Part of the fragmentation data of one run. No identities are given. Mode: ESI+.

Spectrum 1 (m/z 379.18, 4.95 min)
379.1769 -> I=999
361.1665 -> I=665
361.1286 -> I=739
343.1551 -> I=577
343.1180 -> I=402
333.1710 -> I=339
333.1338 -> I=478
315.1590 -> I=712
315.1224 -> I=759
301.1432 -> I=248
297.1480 -> I=507
297.1120 -> I=399
287.1637 -> I=265
287.1279 -> I=428
273.1125 -> I=305
271.1326 -> I=272
269.1536 -> I=434
269.1175 -> I=428
259.1331 -> I=247
255.1376 -> I=396
255.1016 -> I=285
241.1221 -> I=445
229.1226 -> I=299
227.1429 -> I=246
227.1074 -> I=374
225.1283 -> I=280
213.1275 -> I=290
199.1121 -> I=309
187.1116 -> I=244
185.0963 -> I=251
183.1166 -> I=313
173.0963 -> I=320
171.1167 -> I=315
157.1010 -> I=333
145.1013 -> I=239
133.1011 -> I=250

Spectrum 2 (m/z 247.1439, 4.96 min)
247.1444 -> I=579
230.1177 -> I=294
229.1362 -> I=32
218.1051 -> I=36
212.1071 -> I=92
204.1386 -> I=26
202.1227 -> I=999
202.0850 -> I=24
201.0773 -> I=26
200.0944 -> I=34
188.1072 -> I=26
184.1123 -> I=32
176.1433 -> I=22
176.1071 -> I=41
174.1278 -> I=120
174.0915 -> I=143
173.0835 -> I=28
160.0758 -> I=20
159.1169 -> I=32
148.1121 -> I=30
146.0963 -> I=21

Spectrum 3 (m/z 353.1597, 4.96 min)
353.1607 -> I=578
335.1489 -> I=999
335.1121 -> I=273
317.1388 -> I=682
307.1541 -> I=407
307.1175 -> I=298
299.1276 -> I=252
289.1433 -> I=797
289.1076 -> I=340
275.1279 -> I=275
271.1328 -> I=572
261.1485 -> I=924
261.1123 -> I=229
247.1325 -> I=277
245.1536 -> I=212
243.1381 -> I=462
243.1019 -> I=267
229.1223 -> I=375
225.1280 -> I=230
217.1228 -> I=224
215.1072 -> I=348
203.1066 -> I=261
201.1276 -> I=302
201.0911 -> I=230
199.1115 -> I=220
189.0909 -> I=278
187.1117 -> I=332
173.1324 -> I=212
173.0965 -> I=262
171.1170 -> I=279
163.0752 -> I=237
161.0965 -> I=330
159.1170 -> I=249
157.1013 -> I=265
145.1014 -> I=241
119.0856 -> I=225

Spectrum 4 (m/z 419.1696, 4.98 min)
419.1709 -> I=999
401.2053 -> I=81
401.1609 -> I=285
401.1219 -> I=103
383.1492 -> I=177
373.1667 -> I=224
355.1545 -> I=218
341.1387 -> I=85
337.1809 -> I=104
337.1441 -> I=145
327.1599 -> I=165
327.1219 -> I=86
313.1432 -> I=88
311.1641 -> I=106
309.1485 -> I=183
299.1270 -> I=82
295.1318 -> I=92
281.1529 -> I=153
281.1171 -> I=82
267.1378 -> I=155
253.1218 -> I=97
249.1272 -> I=83
227.1069 -> I=98
225.1278 -> I=79
213.1276 -> I=82
209.1327 -> I=97
195.1169 -> I=93
185.0961 -> I=102
173.0961 -> I=86
157.1008 -> I=84
145.1011 -> I=79
143.0853 -> I=79
135.0806 -> I=94
119.0857 -> I=99
107.0856 -> I=90
93.0699 -> I=89

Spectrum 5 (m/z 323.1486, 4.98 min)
323.1501 -> I=999
305.1748 -> I=291
305.1385 -> I=927
305.1021 -> I=342
291.0683 -> I=373
287.1635 -> I=283
287.1276 -> I=612
277.1436 -> I=632
277.1070 -> I=498
259.1328 -> I=853
245.1170 -> I=324
241.1227 -> I=460
231.1379 -> I=509
231.1017 -> I=442
217.1227 -> I=550
215.1072 -> I=298
213.1277 -> I=388
213.0911 -> I=273
203.1068 -> I=494
199.1120 -> I=335
189.1272 -> I=300
189.0909 -> I=385
187.1118 -> I=378
185.1327 -> I=294
185.0963 -> I=306
177.0911 -> I=286
175.1118 -> I=474
173.0966 -> I=399
171.1169 -> I=442
161.0962 -> I=412
159.1170 -> I=500
157.1014 -> I=401
145.1014 -> I=413
133.1010 -> I=377
119.0856 -> I=279
107.0855 -> I=278

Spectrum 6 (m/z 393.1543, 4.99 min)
393.1539 -> I=999
375.1840 -> I=151
375.1442 -> I=499
357.1710 -> I=141
357.1338 -> I=348
347.1504 -> I=298
329.1750 -> I=147
329.1383 -> I=426
315.1230 -> I=150
311.1641 -> I=121
311.1276 -> I=246
301.1429 -> I=250
287.1277 -> I=155
285.1483 -> I=140
283.1325 -> I=281
269.1538 -> I=145
269.1170 -> I=170
267.1381 -> I=139
265.1229 -> I=120
255.1379 -> I=216
255.1016 -> I=129
241.1226 -> I=242
239.1439 -> I=121
229.1217 -> I=133
227.1073 -> I=165
215.1072 -> I=140
211.1120 -> I=135
199.1124 -> I=158
195.1169 -> I=133
189.0907 -> I=137
187.1118 -> I=139
183.1167 -> I=126
173.0963 -> I=136
171.1173 -> I=136
157.1016 -> I=131
145.1012 -> I=138

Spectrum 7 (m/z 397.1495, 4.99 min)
379.1853 -> I=432
379.1340 -> I=711
361.1659 -> I=540
361.1277 -> I=663
351.1447 -> I=613
343.1544 -> I=475
343.1203 -> I=319
333.1697 -> I=571
333.1329 -> I=999
319.1175 -> I=322
315.1587 -> I=774
315.1223 -> I=770
305.1378 -> I=435
297.1477 -> I=454
297.1115 -> I=375
287.1274 -> I=624
273.1462 -> I=426
273.1133 -> I=426
269.1526 -> I=348
269.1172 -> I=423
259.1327 -> I=354
245.1167 -> I=380
241.1230 -> I=405
231.1012 -> I=403
229.1225 -> I=394
227.1074 -> I=350
215.1067 -> I=418
213.1274 -> I=329
213.0915 -> I=327
203.1062 -> I=337
199.1119 -> I=310
191.1067 -> I=306
187.1117 -> I=372
173.0961 -> I=435
119.0854 -> I=303
109.0648 -> I=339

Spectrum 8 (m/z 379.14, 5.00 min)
379.1379 -> I=999
361.1665 -> I=412
361.1282 -> I=414
343.1551 -> I=331
343.1180 -> I=238
333.1710 -> I=262
333.1331 -> I=358
325.1440 -> I=154
315.1592 -> I=400
315.1222 -> I=373
301.1434 -> I=146
297.1477 -> I=318
297.1120 -> I=189
287.1639 -> I=165
287.1274 -> I=311
273.1118 -> I=190
271.1328 -> I=194
269.1532 -> I=258
269.1174 -> I=245
255.1381 -> I=190
243.1379 -> I=174
241.1227 -> I=275
229.1222 -> I=147
227.1068 -> I=275
225.1283 -> I=155
215.1063 -> I=146
213.1272 -> I=170
213.0911 -> I=152
211.1122 -> I=156
199.1121 -> I=163
197.1328 -> I=172
183.1167 -> I=173
173.0960 -> I=152
171.1169 -> I=235
161.0961 -> I=149
157.1012 -> I=184

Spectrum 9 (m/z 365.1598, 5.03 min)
365.1603 -> I=999
347.1500 -> I=970
347.1124 -> I=358
329.1751 -> I=280
329.1382 -> I=668
319.1547 -> I=572
319.1178 -> I=257
305.1376 -> I=265
301.1430 -> I=998
301.1069 -> I=303
287.1277 -> I=352
283.1327 -> I=607
273.1486 -> I=442
273.1122 -> I=260
259.1326 -> I=358
257.1540 -> I=313
255.1376 -> I=527
255.1022 -> I=277
245.1171 -> I=261
241.1223 -> I=419
229.1219 -> I=280
227.1432 -> I=242
227.1068 -> I=273
215.1065 -> I=260
213.1274 -> I=363
199.1118 -> I=311
187.1119 -> I=339
185.1327 -> I=245
185.0960 -> I=287
183.1169 -> I=237
173.0962 -> I=342
171.1171 -> I=385
159.1167 -> I=262
157.1012 -> I=322
145.1013 -> I=270
119.0857 -> I=262

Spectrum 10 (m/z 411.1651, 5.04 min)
411.1610 -> I=860
393.1540 -> I=750
375.1442 -> I=912
365.1609 -> I=455
357.1341 -> I=571
347.1501 -> I=999
347.1121 -> I=338
333.1324 -> I=376
329.1384 -> I=979
319.1548 -> I=437
315.1214 -> I=305
311.1277 -> I=414
305.1381 -> I=318
301.1429 -> I=824
287.1276 -> I=645
285.1483 -> I=354
283.1328 -> I=660
259.1325 -> I=369
255.1377 -> I=499
245.1164 -> I=362
241.1228 -> I=438
231.1015 -> I=328
229.1216 -> I=381
227.1077 -> I=370
225.1278 -> I=314
215.1070 -> I=409
213.1278 -> I=353
189.0912 -> I=320
187.1125 -> I=355
173.0956 -> I=374
161.0963 -> I=320
157.1011 -> I=368
145.1016 -> I=338
119.0857 -> I=382
109.0648 -> I=337
107.0856 -> I=380

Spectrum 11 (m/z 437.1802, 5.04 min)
419.1764 -> I=999
401.1625 -> I=780
391.1815 -> I=390
383.1490 -> I=445
373.1666 -> I=756
373.1205 -> I=441
359.1494 -> I=386
355.1544 -> I=916
345.1722 -> I=307
337.1425 -> I=353
331.1541 -> I=296
327.1594 -> I=538
327.1216 -> I=419
313.1429 -> I=526
309.1483 -> I=384
295.1327 -> I=316
281.1526 -> I=296
267.1375 -> I=505
257.1163 -> I=338
241.1229 -> I=315
203.1063 -> I=338
197.0954 -> I=315
195.1166 -> I=328
191.1077 -> I=312
189.0914 -> I=323
177.0914 -> I=289
173.0960 -> I=317
161.0962 -> I=301
159.0808 -> I=303
135.0804 -> I=317
123.0807 -> I=354
121.0647 -> I=308
119.0858 -> I=305
109.0650 -> I=413
107.0855 -> I=299
105.0698 -> I=300

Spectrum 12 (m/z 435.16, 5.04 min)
435.1638 -> I=999
417.1961 -> I=150
417.1497 -> I=304
399.1889 -> I=153
399.1368 -> I=181
389.1607 -> I=205
373.1629 -> I=106
371.1490 -> I=305
357.1335 -> I=102
353.1755 -> I=121
353.1381 -> I=238
346.1860 -> I=129
343.1543 -> I=169
325.1791 -> I=100
325.1428 -> I=190
311.1267 -> I=104
307.1313 -> I=124
297.1481 -> I=122
283.1320 -> I=101
281.1524 -> I=103
279.1364 -> I=111
265.1235 -> I=125
255.1377 -> I=111
241.1227 -> I=120
239.1427 -> I=98
227.1060 -> I=104
209.1322 -> I=106
199.1115 -> I=102
195.1166 -> I=102
173.0960 -> I=105
171.1169 -> I=102
159.0802 -> I=103
135.0802 -> I=101
121.1010 -> I=108
119.0858 -> I=122
109.0647 -> I=105

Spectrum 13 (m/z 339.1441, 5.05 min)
339.1416 -> I=999
321.1689 -> I=290
321.1322 -> I=707
303.1577 -> I=314
303.1212 -> I=434
293.1371 -> I=422
275.1628 -> I=281
275.1269 -> I=836
261.1111 -> I=244
257.1530 -> I=227
257.1173 -> I=470
247.1325 -> I=383
233.1170 -> I=298
231.1383 -> I=307
229.1223 -> I=448
219.1020 -> I=177
215.1071 -> I=361
211.1122 -> I=178
205.1221 -> I=256
201.1276 -> I=263
201.0907 -> I=182
191.1066 -> I=196
189.1275 -> I=175
189.0914 -> I=172
187.1119 -> I=335
185.1326 -> I=189
177.0913 -> I=189
175.1119 -> I=204
173.0963 -> I=290
171.1173 -> I=209
161.0960 -> I=201
159.1166 -> I=254
157.1013 -> I=191
145.1011 -> I=216
133.1010 -> I=208
119.0855 -> I=188

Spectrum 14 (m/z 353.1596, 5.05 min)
353.1600 -> I=784
335.1491 -> I=955
335.1122 -> I=395
317.1384 -> I=970
307.1538 -> I=512
307.1172 -> I=277
299.1274 -> I=338
293.1385 -> I=265
289.1432 -> I=999
289.1070 -> I=418
275.1276 -> I=345
271.1327 -> I=672
261.1478 -> I=447
261.1122 -> I=343
247.1327 -> I=433
245.1167 -> I=279
243.1380 -> I=637
243.1015 -> I=313
233.1180 -> I=281
229.1228 -> I=474
217.1228 -> I=292
215.1072 -> I=312
205.1226 -> I=280
201.1275 -> I=367
201.0910 -> I=326
189.0910 -> I=305
187.1119 -> I=350
175.1115 -> I=260
173.1326 -> I=293
173.0963 -> I=343
171.1169 -> I=290
161.0961 -> I=259
159.1171 -> I=282
157.1012 -> I=313
145.1011 -> I=266
133.1012 -> I=279

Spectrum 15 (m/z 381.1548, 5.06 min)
381.1535 -> I=954
363.1888 -> I=250
363.1449 -> I=999
345.1706 -> I=390
345.1333 -> I=718
335.1493 -> I=599
327.1250 -> I=262
317.1744 -> I=277
317.1385 -> I=996
303.1231 -> I=272
299.1633 -> I=345
299.1275 -> I=688
289.1430 -> I=481
275.1273 -> I=327
273.1480 -> I=249
271.1327 -> I=662
257.1173 -> I=392
255.1375 -> I=287
253.1226 -> I=315
243.1379 -> I=448
231.1017 -> I=273
229.1225 -> I=406
227.1440 -> I=259
225.1281 -> I=287
217.1220 -> I=248
215.1073 -> I=354
213.1273 -> I=325
211.1124 -> I=256
201.1274 -> I=286
187.1118 -> I=256
173.0961 -> I=274
171.1169 -> I=285
161.0962 -> I=268
159.1173 -> I=255
157.1011 -> I=280
145.1010 -> I=250

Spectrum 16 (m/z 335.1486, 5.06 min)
335.1501 -> I=999
317.1766 -> I=212
317.1394 -> I=532
317.1025 -> I=133
299.1636 -> I=212
299.1275 -> I=329
289.1437 -> I=512
289.1079 -> I=150
275.1284 -> I=182
271.1690 -> I=193
271.1328 -> I=545
257.1172 -> I=187
253.1221 -> I=219
243.1382 -> I=403
243.1010 -> I=132
229.1224 -> I=323
227.1427 -> I=186
225.1276 -> I=230
215.1421 -> I=148
215.1067 -> I=250
211.1118 -> I=149
201.1278 -> I=178
201.0911 -> I=149
197.1326 -> I=173
187.1116 -> I=180
185.1329 -> I=160
183.1170 -> I=195
173.1328 -> I=154
173.0961 -> I=185
171.1169 -> I=209
159.1170 -> I=290
159.0806 -> I=152
157.1016 -> I=219
145.1012 -> I=209
143.0857 -> I=171
119.0854 -> I=159

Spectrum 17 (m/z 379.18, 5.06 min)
379.1768 -> I=999
361.1666 -> I=797
361.1285 -> I=791
343.1549 -> I=592
343.1178 -> I=378
333.1704 -> I=405
333.1339 -> I=683
325.1438 -> I=306
315.1591 -> I=750
315.1224 -> I=711
297.1481 -> I=628
297.1123 -> I=352
287.1281 -> I=437
273.1457 -> I=313
273.1148 -> I=313
271.1330 -> I=304
269.1536 -> I=455
269.1174 -> I=477
255.1379 -> I=382
255.1014 -> I=284
243.1378 -> I=303
241.1228 -> I=411
229.1223 -> I=329
227.1429 -> I=272
227.1067 -> I=375
225.1281 -> I=283
215.1069 -> I=304
213.1277 -> I=272
199.1118 -> I=319
187.1116 -> I=280
183.1167 -> I=307
173.0963 -> I=270
171.1172 -> I=337
157.1015 -> I=289
145.1013 -> I=277
109.0649 -> I=251

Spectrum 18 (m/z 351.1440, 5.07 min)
351.1438 -> I=999
333.1711 -> I=321
333.1338 -> I=643
315.1588 -> I=310
315.1219 -> I=347
305.1383 -> I=524
287.1638 -> I=282
287.1279 -> I=626
273.1118 -> I=214
269.1533 -> I=209
269.1173 -> I=313
259.1330 -> I=338
245.1174 -> I=302
243.1388 -> I=200
241.1226 -> I=331
231.1379 -> I=216
231.1019 -> I=178
229.1222 -> I=159
227.1427 -> I=192
227.1071 -> I=206
217.1229 -> I=261
213.1274 -> I=238
203.1069 -> I=207
199.1118 -> I=287
197.1329 -> I=170
187.1117 -> I=185
185.1324 -> I=231
185.0964 -> I=204
173.0963 -> I=215
171.1170 -> I=248
159.1171 -> I=197
159.0809 -> I=168
157.1013 -> I=287
145.1014 -> I=176
119.0855 -> I=173
109.0649 -> I=162

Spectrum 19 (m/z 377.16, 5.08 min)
377.1595 -> I=999
359.1878 -> I=100
359.1502 -> I=520
359.1113 -> I=124
341.1394 -> I=231
331.1546 -> I=307
331.1176 -> I=117
317.1386 -> I=128
315.1604 -> I=97
313.1796 -> I=107
313.1433 -> I=349
299.1279 -> I=119
295.1327 -> I=202
285.1484 -> I=242
273.9348 -> I=105
271.1329 -> I=183
269.1536 -> I=112
267.1381 -> I=166
257.1536 -> I=102
257.1165 -> I=98
253.1221 -> I=183
243.1386 -> I=113
241.1220 -> I=116
239.1431 -> I=124
239.1062 -> I=108
225.1281 -> I=177
215.1067 -> I=99
213.1272 -> I=103
211.1118 -> I=117
183.1172 -> I=118
171.1171 -> I=103
157.1011 -> I=145
145.1011 -> I=118
121.0320 -> I=103
107.0856 -> I=110
95.0493 -> I=161

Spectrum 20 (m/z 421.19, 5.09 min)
421.1903 -> I=999
403.1820 -> I=697
403.1275 -> I=450
385.1677 -> I=517
385.1191 -> I=283
375.1411 -> I=356
367.1559 -> I=222
357.1708 -> I=506
357.1341 -> I=566
343.1519 -> I=262
339.1596 -> I=485
339.1233 -> I=265
329.1384 -> I=370
321.1483 -> I=237
315.1581 -> I=221
311.1639 -> I=364
311.1273 -> I=347
297.1482 -> I=286
283.1328 -> I=261
269.1172 -> I=215
267.1376 -> I=229
255.1378 -> I=265
241.1222 -> I=259
227.1071 -> I=264
199.1121 -> I=240
189.0908 -> I=226
177.0912 -> I=221
157.1015 -> I=224
135.0804 -> I=223
125.0593 -> I=229
123.0806 -> I=227
119.0856 -> I=223
109.0648 -> I=215
107.0851 -> I=246
105.0700 -> I=212
95.0492 -> I=265

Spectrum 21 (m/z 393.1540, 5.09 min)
393.1532 -> I=999
375.1832 -> I=174
375.1441 -> I=503
357.1711 -> I=165
357.1339 -> I=279
347.1496 -> I=284
339.1227 -> I=117
333.1334 -> I=110
329.1750 -> I=193
329.1382 -> I=416
315.1226 -> I=138
311.1633 -> I=151
311.1276 -> I=250
301.1431 -> I=264
287.1278 -> I=216
285.1480 -> I=132
283.1325 -> I=261
269.1174 -> I=170
267.1381 -> I=141
265.1228 -> I=125
259.1320 -> I=110
255.1381 -> I=164
241.1223 -> I=195
239.1437 -> I=126
227.1072 -> I=121
225.1279 -> I=120
213.1277 -> I=125
213.0905 -> I=113
199.1120 -> I=123
197.1328 -> I=122
185.0965 -> I=111
183.1170 -> I=155
173.0957 -> I=116
171.1168 -> I=125
157.1014 -> I=121
119.0855 -> I=112

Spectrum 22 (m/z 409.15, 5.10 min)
391.1837 -> I=572
391.1331 -> I=999
373.1661 -> I=640
373.1279 -> I=554
363.1423 -> I=474
355.1552 -> I=318
345.1706 -> I=642
345.1339 -> I=928
327.1596 -> I=729
327.1224 -> I=655
317.1384 -> I=486
303.1224 -> I=359
299.1638 -> I=525
299.1275 -> I=691
285.1488 -> I=377
285.1120 -> I=340
281.1533 -> I=315
281.1167 -> I=440
271.1328 -> I=392
267.1378 -> I=317
257.1172 -> I=413
255.1373 -> I=386
253.1228 -> I=386
243.1375 -> I=316
241.1221 -> I=356
229.1225 -> I=344
215.1072 -> I=351
213.1280 -> I=322
211.1125 -> I=350
201.0910 -> I=337
199.1120 -> I=312
183.1173 -> I=309
173.0960 -> I=424
145.1016 -> I=338
119.0854 -> I=344
109.0645 -> I=318

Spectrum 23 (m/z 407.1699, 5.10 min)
407.1700 -> I=999
389.1604 -> I=637
389.1209 -> I=156
371.1501 -> I=324
361.1652 -> I=216
361.1285 -> I=169
347.1501 -> I=128
343.1548 -> I=455
329.1391 -> I=159
325.1435 -> I=375
315.1588 -> I=278
315.1219 -> I=135
301.1428 -> I=179
299.1644 -> I=146
297.1481 -> I=289
287.1273 -> I=154
283.1330 -> I=253
279.1375 -> I=145
269.1528 -> I=154
269.1169 -> I=158
265.1220 -> I=141
255.1380 -> I=212
253.1222 -> I=147
241.1228 -> I=204
237.1275 -> I=129
229.1225 -> I=128
227.1071 -> I=152
225.1277 -> I=133
211.1122 -> I=151
209.1327 -> I=152
171.1168 -> I=150
161.0957 -> I=132
157.1010 -> I=153
135.0806 -> I=144
119.0851 -> I=142
107.0855 -> I=133

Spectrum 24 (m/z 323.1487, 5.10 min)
323.1500 -> I=999
305.1749 -> I=305
305.1383 -> I=807
305.1016 -> I=305
287.1638 -> I=312
287.1277 -> I=550
277.1435 -> I=610
277.1074 -> I=216
263.1282 -> I=241
259.1330 -> I=760
245.1170 -> I=283
241.1225 -> I=337
231.1380 -> I=462
231.1018 -> I=312
217.1217 -> I=441
215.1428 -> I=230
213.1277 -> I=374
203.1066 -> I=393
199.1115 -> I=271
189.1276 -> I=257
189.0912 -> I=277
187.1118 -> I=269
185.1323 -> I=226
175.1124 -> I=248
173.1320 -> I=256
173.0962 -> I=278
171.1171 -> I=396
161.0965 -> I=254
159.1171 -> I=408
157.1013 -> I=324
147.1170 -> I=284
145.1012 -> I=257
133.1010 -> I=228
123.0804 -> I=229
119.0857 -> I=252
107.0855 -> I=214

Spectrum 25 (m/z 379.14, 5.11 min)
379.1373 -> I=999
361.1660 -> I=563
361.1278 -> I=460
343.1551 -> I=530
343.1170 -> I=270
333.1706 -> I=292
333.1331 -> I=414
325.1434 -> I=186
315.1590 -> I=568
315.1221 -> I=537
301.1433 -> I=204
297.1482 -> I=447
297.1118 -> I=206
287.1637 -> I=180
287.1279 -> I=301
273.1480 -> I=223
271.1325 -> I=206
269.1532 -> I=269
269.1173 -> I=289
259.1324 -> I=240
255.1380 -> I=287
255.1004 -> I=180
243.1384 -> I=234
241.1226 -> I=312
227.1071 -> I=261
217.1221 -> I=257
213.1277 -> I=184
211.1126 -> I=197
199.1121 -> I=263
189.0908 -> I=196
183.1174 -> I=182
173.0959 -> I=180
171.1169 -> I=256
159.1167 -> I=183
157.1013 -> I=207
145.1014 -> I=211

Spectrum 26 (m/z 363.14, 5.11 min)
363.1435 -> I=999
345.1713 -> I=323
345.1337 -> I=424
327.1597 -> I=245
327.1223 -> I=198
317.1755 -> I=166
317.1386 -> I=390
299.1637 -> I=303
299.1276 -> I=386
289.1436 -> I=130
281.1538 -> I=227
281.1171 -> I=138
271.1689 -> I=125
271.1329 -> I=312
257.1533 -> I=151
257.1174 -> I=190
255.1387 -> I=161
253.1221 -> I=193
243.1376 -> I=155
239.1436 -> I=155
229.1222 -> I=186
225.1277 -> I=193
215.1070 -> I=141
213.1273 -> I=150
211.1480 -> I=142
211.1122 -> I=175
199.1120 -> I=126
197.1327 -> I=129
195.1175 -> I=123
187.1119 -> I=128
185.1323 -> I=132
183.1169 -> I=151
173.0959 -> I=126
171.1170 -> I=174
169.1006 -> I=137
157.1012 -> I=135

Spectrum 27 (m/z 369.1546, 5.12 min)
369.1514 -> I=366
351.1441 -> I=860
333.1695 -> I=325
333.1329 -> I=825
325.2483 -> I=813
323.1494 -> I=452
315.1219 -> I=458
307.2375 -> I=685
305.1375 -> I=999
291.1226 -> I=344
287.1633 -> I=314
287.1274 -> I=938
277.1438 -> I=350
273.1121 -> I=336
259.1330 -> I=801
245.1170 -> I=504
243.1373 -> I=334
241.1225 -> I=464
231.1384 -> I=354
231.1016 -> I=341
227.1075 -> I=312
217.1225 -> I=445
213.1279 -> I=370
203.1066 -> I=415
199.1120 -> I=353
189.0913 -> I=330
177.0907 -> I=381
175.1123 -> I=368
173.0963 -> I=325
171.1167 -> I=415
161.0964 -> I=308
159.1172 -> I=299
145.1012 -> I=338
133.1013 -> I=305
119.0856 -> I=336
109.0648 -> I=325

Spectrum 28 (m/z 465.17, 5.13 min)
465.1721 -> I=999
448.1946 -> I=195
447.3463 -> I=281
447.1590 -> I=420
429.1530 -> I=195
419.1722 -> I=224
411.1809 -> I=179
411.1420 -> I=207
401.1570 -> I=336
383.1876 -> I=191
383.1479 -> I=345
373.1650 -> I=198
365.1378 -> I=208
357.1701 -> I=158
355.1547 -> I=357
341.1389 -> I=192
337.1431 -> I=242
327.1597 -> I=179
313.1432 -> I=227
309.1479 -> I=194
295.1321 -> I=194
281.1167 -> I=165
267.1370 -> I=200
241.1228 -> I=173
189.0911 -> I=170
187.1120 -> I=248
185.0963 -> I=159
183.1170 -> I=168
163.0753 -> I=176
161.0965 -> I=202
123.0807 -> I=185
119.0856 -> I=257
109.0649 -> I=210
107.0856 -> I=174
93.0699 -> I=166
83.0494 -> I=162

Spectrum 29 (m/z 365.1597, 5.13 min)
365.1606 -> I=999
347.1868 -> I=228
347.1502 -> I=928
347.1124 -> I=263
329.1755 -> I=216
329.1387 -> I=574
319.1545 -> I=513
311.1271 -> I=218
301.1430 -> I=859
301.1072 -> I=220
283.1689 -> I=222
283.1329 -> I=461
273.1485 -> I=464
273.1129 -> I=212
259.1323 -> I=303
257.1530 -> I=225
255.1379 -> I=498
245.1164 -> I=217
241.1229 -> I=311
231.1376 -> I=232
229.1220 -> I=246
227.1430 -> I=258
227.1079 -> I=212
215.1074 -> I=216
213.1276 -> I=265
203.1064 -> I=271
199.1115 -> I=253
185.1328 -> I=225
185.0963 -> I=216
173.0964 -> I=242
171.1172 -> I=308
159.1171 -> I=256
157.1014 -> I=270
145.1013 -> I=258
135.0808 -> I=217
119.0858 -> I=215

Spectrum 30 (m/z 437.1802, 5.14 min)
419.1749 -> I=999
419.1281 -> I=299
401.1606 -> I=818
391.1805 -> I=472
383.1489 -> I=361
377.1619 -> I=310
373.1666 -> I=815
373.1234 -> I=449
359.1491 -> I=343
355.1540 -> I=830
345.1712 -> I=331
345.1326 -> I=357
337.1430 -> I=401
327.1591 -> I=590
327.1219 -> I=426
317.1386 -> I=331
313.1427 -> I=377
309.1484 -> I=459
299.1270 -> I=343
295.1321 -> I=387
285.1474 -> I=374
267.1378 -> I=431
255.1378 -> I=323
253.1243 -> I=370
241.1223 -> I=337
227.1068 -> I=366
215.1067 -> I=308
213.1276 -> I=324
211.1122 -> I=299
189.0911 -> I=316
185.0965 -> I=313
157.1012 -> I=329
123.0806 -> I=302
119.0856 -> I=311
109.0647 -> I=348
107.0856 -> I=303

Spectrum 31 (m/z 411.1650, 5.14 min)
411.1646 -> I=685
393.1528 -> I=999
375.1442 -> I=958
365.1606 -> I=507
357.1338 -> I=477
347.1499 -> I=866
333.1337 -> I=311
329.1749 -> I=320
329.1378 -> I=851
319.1534 -> I=385
315.1220 -> I=298
311.1273 -> I=359
301.1431 -> I=771
287.1275 -> I=407
285.1474 -> I=357
283.1323 -> I=519
259.1320 -> I=378
255.1386 -> I=462
245.1180 -> I=368
241.1223 -> I=338
229.1226 -> I=318
227.1064 -> I=353
215.1071 -> I=350
201.0911 -> I=324
189.0908 -> I=332
187.1117 -> I=333
177.0916 -> I=306
173.0963 -> I=330
171.1167 -> I=318
161.0961 -> I=298
157.1013 -> I=327
147.0809 -> I=309
135.0804 -> I=324
119.0855 -> I=325
109.0651 -> I=306
107.0857 -> I=320

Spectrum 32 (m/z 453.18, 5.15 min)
453.1737 -> I=999
447.3479 -> I=421
435.1641 -> I=483
417.1972 -> I=308
417.1502 -> I=679
407.1715 -> I=322
399.1388 -> I=387
389.1612 -> I=763
375.1439 -> I=290
371.1495 -> I=673
353.1748 -> I=322
353.1372 -> I=355
343.1547 -> I=575
329.1387 -> I=400
327.1599 -> I=288
325.1431 -> I=510
297.1479 -> I=399
283.1321 -> I=357
281.1531 -> I=300
255.1378 -> I=302
227.1075 -> I=321
191.1068 -> I=323
185.0957 -> I=322
177.0908 -> I=309
173.0963 -> I=342
161.0964 -> I=350
159.1175 -> I=331
159.0803 -> I=319
157.1013 -> I=305
151.0756 -> I=305
147.0804 -> I=332
135.0804 -> I=319
133.1015 -> I=291
123.0804 -> I=366
109.0649 -> I=396
83.0494 -> I=327

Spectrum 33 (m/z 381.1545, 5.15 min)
381.1511 -> I=941
363.1827 -> I=310
363.1443 -> I=999
345.1709 -> I=400
345.1335 -> I=719
335.1494 -> I=502
327.1224 -> I=279
321.1344 -> I=251
317.1746 -> I=275
317.1386 -> I=960
303.1224 -> I=315
299.1635 -> I=373
299.1274 -> I=669
289.1432 -> I=460
275.1280 -> I=295
273.1484 -> I=275
271.1327 -> I=653
257.1174 -> I=383
253.1227 -> I=372
243.1377 -> I=416
229.1222 -> I=504
227.1431 -> I=300
225.1277 -> I=256
217.1226 -> I=284
215.1070 -> I=344
213.1273 -> I=323
211.1119 -> I=326
199.1115 -> I=265
183.1169 -> I=259
173.0962 -> I=293
171.1163 -> I=271
161.0964 -> I=264
157.1014 -> I=293
119.0855 -> I=260
109.0649 -> I=253
107.0857 -> I=259

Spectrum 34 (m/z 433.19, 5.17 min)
433.1908 -> I=999
415.1816 -> I=482
415.1359 -> I=301
397.1676 -> I=333
387.1826 -> I=186
387.1382 -> I=263
373.1660 -> I=152
369.1726 -> I=399
369.1337 -> I=188
351.1593 -> I=255
341.1384 -> I=167
327.1596 -> I=170
323.1646 -> I=216
323.1271 -> I=156
309.1479 -> I=198
305.1532 -> I=151
295.1685 -> I=143
295.1328 -> I=169
281.1541 -> I=164
263.1429 -> I=153
249.1266 -> I=146
239.1067 -> I=148
237.1278 -> I=179
211.1117 -> I=158
203.1064 -> I=159
181.1016 -> I=192
173.0960 -> I=189
161.0962 -> I=153
157.1012 -> I=153
147.0806 -> I=151
145.1013 -> I=192
109.0649 -> I=148
107.0855 -> I=169
95.0856 -> I=149
95.0491 -> I=154
83.0494 -> I=144

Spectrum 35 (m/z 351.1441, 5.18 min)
351.1438 -> I=999
333.1703 -> I=351
333.1335 -> I=681
315.1590 -> I=408
315.1223 -> I=373
305.1381 -> I=563
291.1229 -> I=171
287.1635 -> I=346
287.1276 -> I=706
273.1123 -> I=208
269.1533 -> I=246
269.1175 -> I=302
259.1327 -> I=454
245.1538 -> I=176
245.1167 -> I=313
243.1380 -> I=221
241.1225 -> I=327
231.1381 -> I=231
227.1435 -> I=181
227.1075 -> I=269
217.1224 -> I=215
213.1276 -> I=258
203.1065 -> I=205
199.1118 -> I=262
197.1327 -> I=217
189.0912 -> I=199
187.1118 -> I=203
185.1324 -> I=179
185.0965 -> I=193
173.0962 -> I=191
171.1170 -> I=255
161.0965 -> I=171
159.1172 -> I=189
157.1016 -> I=250
145.1013 -> I=207
107.0856 -> I=173

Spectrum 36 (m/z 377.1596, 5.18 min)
377.1593 -> I=999
359.1871 -> I=98
359.1501 -> I=469
359.1104 -> I=124
341.1763 -> I=137
341.1385 -> I=251
331.1546 -> I=262
317.1393 -> I=113
315.1565 -> I=104
313.1796 -> I=96
313.1429 -> I=428
299.1283 -> I=110
295.1325 -> I=206
285.1482 -> I=232
271.1335 -> I=162
269.1530 -> I=125
267.1378 -> I=183
257.1169 -> I=102
243.1381 -> I=142
241.1229 -> I=106
239.1424 -> I=97
239.1068 -> I=112
229.1219 -> I=118
227.1077 -> I=96
225.1279 -> I=173
215.1075 -> I=96
211.1118 -> I=139
189.0911 -> I=96
187.1123 -> I=110
185.1323 -> I=106
183.1171 -> I=132
173.0968 -> I=107
171.1168 -> I=108
157.1013 -> I=123
145.1007 -> I=98
107.0856 -> I=108

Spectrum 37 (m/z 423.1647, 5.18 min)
423.1616 -> I=999
405.1958 -> I=289
405.1508 -> I=563
387.1823 -> I=230
387.1409 -> I=444
377.1618 -> I=249
369.1724 -> I=198
369.1291 -> I=200
363.1441 -> I=178
359.1871 -> I=180
359.1491 -> I=485
341.1753 -> I=250
341.1384 -> I=441
331.1543 -> I=215
323.1271 -> I=201
317.1395 -> I=209
313.1428 -> I=418
299.1273 -> I=235
297.1480 -> I=208
295.1326 -> I=175
271.1333 -> I=224
269.1541 -> I=181
267.1375 -> I=228
253.1227 -> I=191
241.1230 -> I=178
229.1221 -> I=218
227.1075 -> I=187
215.1075 -> I=177
211.1123 -> I=254
199.1110 -> I=197
187.1113 -> I=201
183.1167 -> I=183
173.0956 -> I=228
171.1163 -> I=199
133.1009 -> I=177
123.0805 -> I=174

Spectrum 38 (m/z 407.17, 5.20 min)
407.1697 -> I=999
389.1598 -> I=457
389.1204 -> I=162
371.1948 -> I=135
371.1498 -> I=335
361.1662 -> I=266
353.1367 -> I=139
347.1495 -> I=124
343.1548 -> I=485
343.1180 -> I=158
329.1386 -> I=198
325.1435 -> I=332
315.1599 -> I=184
315.1227 -> I=131
301.1431 -> I=203
297.1482 -> I=262
287.1275 -> I=146
283.1329 -> I=183
269.1531 -> I=162
269.1158 -> I=136
259.1329 -> I=138
255.1374 -> I=202
241.1223 -> I=181
227.1065 -> I=161
215.1064 -> I=125
213.1280 -> I=131
209.1324 -> I=127
203.1066 -> I=126
187.1120 -> I=147
185.0958 -> I=138
161.0968 -> I=133
159.0806 -> I=125
157.1013 -> I=176
123.0802 -> I=125
119.0856 -> I=124
109.0647 -> I=134

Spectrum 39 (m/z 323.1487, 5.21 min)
323.1494 -> I=999
305.1748 -> I=425
305.1386 -> I=953
305.1016 -> I=425
287.1638 -> I=357
287.1278 -> I=663
277.1436 -> I=757
277.1070 -> I=279
259.1690 -> I=295
259.1330 -> I=998
245.1165 -> I=316
241.1227 -> I=428
231.1381 -> I=568
231.1022 -> I=321
217.1223 -> I=678
213.1272 -> I=401
203.1064 -> I=358
199.1121 -> I=386
189.1273 -> I=338
189.0908 -> I=288
187.1121 -> I=293
185.1328 -> I=279
185.0961 -> I=346
175.1121 -> I=386
173.1323 -> I=317
173.0962 -> I=298
171.1171 -> I=452
161.0963 -> I=335
159.1169 -> I=410
159.0807 -> I=274
157.1017 -> I=345
145.1014 -> I=450
133.1013 -> I=359
121.1013 -> I=260
109.0648 -> I=259
107.0855 -> I=270

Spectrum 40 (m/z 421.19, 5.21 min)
421.1902 -> I=999
403.1844 -> I=525
403.1289 -> I=421
385.1679 -> I=441
375.1840 -> I=242
375.1419 -> I=342
367.1530 -> I=209
357.1703 -> I=385
357.1327 -> I=383
343.1553 -> I=192
339.1590 -> I=461
339.1228 -> I=238
329.1757 -> I=200
329.1389 -> I=294
325.1437 -> I=198
321.1481 -> I=194
315.1584 -> I=210
311.1640 -> I=211
311.1274 -> I=333
297.1479 -> I=229
293.1538 -> I=219
283.1326 -> I=205
269.1175 -> I=224
253.1228 -> I=198
251.1428 -> I=222
241.1226 -> I=215
227.1083 -> I=271
225.1281 -> I=194
223.1477 -> I=230
215.1075 -> I=195
199.1113 -> I=185
191.1066 -> I=208
173.0964 -> I=215
171.1161 -> I=216
169.1013 -> I=190
157.1015 -> I=216

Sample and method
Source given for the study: environmental samples
MS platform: Q Exactive
Sample: extract: PPL solid-phase extraction, methanol elution; method: C18 reverse phase, positive ESI, Q Exactive; material: seawater dissolved organic matter
Study: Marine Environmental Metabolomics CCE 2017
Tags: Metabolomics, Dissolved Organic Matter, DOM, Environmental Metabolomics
